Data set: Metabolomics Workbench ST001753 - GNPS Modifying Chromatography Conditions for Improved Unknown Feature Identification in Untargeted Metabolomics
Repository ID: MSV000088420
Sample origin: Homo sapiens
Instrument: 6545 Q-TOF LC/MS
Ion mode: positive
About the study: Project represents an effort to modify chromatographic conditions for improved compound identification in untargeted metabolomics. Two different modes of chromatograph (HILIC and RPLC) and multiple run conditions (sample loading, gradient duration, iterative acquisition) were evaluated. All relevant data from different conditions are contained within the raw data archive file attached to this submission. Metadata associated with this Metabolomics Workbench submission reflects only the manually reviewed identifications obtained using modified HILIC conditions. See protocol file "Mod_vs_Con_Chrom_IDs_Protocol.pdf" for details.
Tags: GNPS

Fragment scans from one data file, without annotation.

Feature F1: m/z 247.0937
-----
247.096 : 16
228.918 : 20
221.808 : 9
204.095 : 8
204.070 : 4
200.946 : 5
175.037 : 21
173.187 : 4
172.860 : 100
170.996 : 6
162.965 : 12
156.866 : 68
128.871 : 65
115.056 : 27
109.873 : 13
81.067 : 8
-----

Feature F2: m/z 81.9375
-----
53.039 : 100
40.988 : 32
-----

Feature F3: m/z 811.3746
-----
811.371 : 100
794.360 : 7
793.361 : 43
783.375 : 6
775.354 : 2
698.284 : 5
612.255 : 2
611.255 : 3
324.144 : 3
110.071 : 2
-----

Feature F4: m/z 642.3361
-----
642.334 : 100
625.328 : 1
624.319 : 4
615.342 : 1
614.338 : 12
612.331 : 1
607.296 : 1
598.341 : 1
597.312 : 1
596.328 : 1
551.075 : 1
540.314 : 1
539.305 : 1
486.233 : 1
458.237 : 1
456.697 : 1
416.221 : 1
175.119 : 1
155.079 : 1
70.065 : 1
55.054 : 1
-----

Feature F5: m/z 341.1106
-----
341.106 : 29
324.103 : 5
324.068 : 13
323.099 : 100
306.058 : 4
305.861 : 5
300.116 : 5
297.127 : 19
295.053 : 4
279.111 : 41
262.069 : 4
233.829 : 12
230.109 : 4
228.095 : 10
218.811 : 9
206.037 : 13
198.030 : 8
176.996 : 6
169.963 : 8
155.049 : 5
123.042 : 5
113.061 : 11
101.058 : 10
97.062 : 11
73.046 : 12
-----

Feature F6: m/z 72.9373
-----
72.937 : 100
55.935 : 73
45.033 : 11
-----

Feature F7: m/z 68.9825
-----
42.041 : 83
41.039 : 80
40.988 : 100
-----

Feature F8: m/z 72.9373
-----
72.937 : 100
55.935 : 87
45.034 : 15
-----

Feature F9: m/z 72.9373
-----
72.937 : 100
57.057 : 7
55.935 : 76
45.033 : 11
44.997 : 4
44.050 : 8
42.035 : 4
-----

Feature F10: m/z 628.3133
-----
628.312 : 100
620.305 : 2
619.803 : 3
619.306 : 6
618.805 : 1
618.308 : 3
613.805 : 1
613.305 : 1
606.804 : 1
604.286 : 1
599.285 : 1
598.794 : 2
598.295 : 4
589.285 : 1
588.249 : 1
583.285 : 1
550.258 : 1
437.229 : 1
334.142 : 1
247.109 : 1
179.090 : 1
157.108 : 1
-----

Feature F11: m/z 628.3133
-----
628.312 : 100
620.786 : 1
620.302 : 2
619.804 : 4
619.305 : 6
618.806 : 2
618.305 : 1
613.793 : 1
613.303 : 2
610.310 : 1
599.283 : 1
598.790 : 2
598.294 : 2
550.266 : 1
334.140 : 1
251.149 : 1
247.109 : 2
157.106 : 1
-----

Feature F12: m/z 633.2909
-----
633.289 : 100
625.285 : 4
624.785 : 14
624.282 : 23
619.291 : 3
618.782 : 12
618.285 : 16
609.781 : 5
609.275 : 5
509.220 : 5
508.718 : 24
508.219 : 58
499.716 : 5
499.212 : 16
493.713 : 10
493.211 : 23
488.316 : 3
484.709 : 4
484.207 : 4
437.224 : 5
252.154 : 3
251.148 : 29
234.122 : 6
223.152 : 6
175.118 : 6
166.061 : 10
110.070 : 3
86.094 : 3
-----
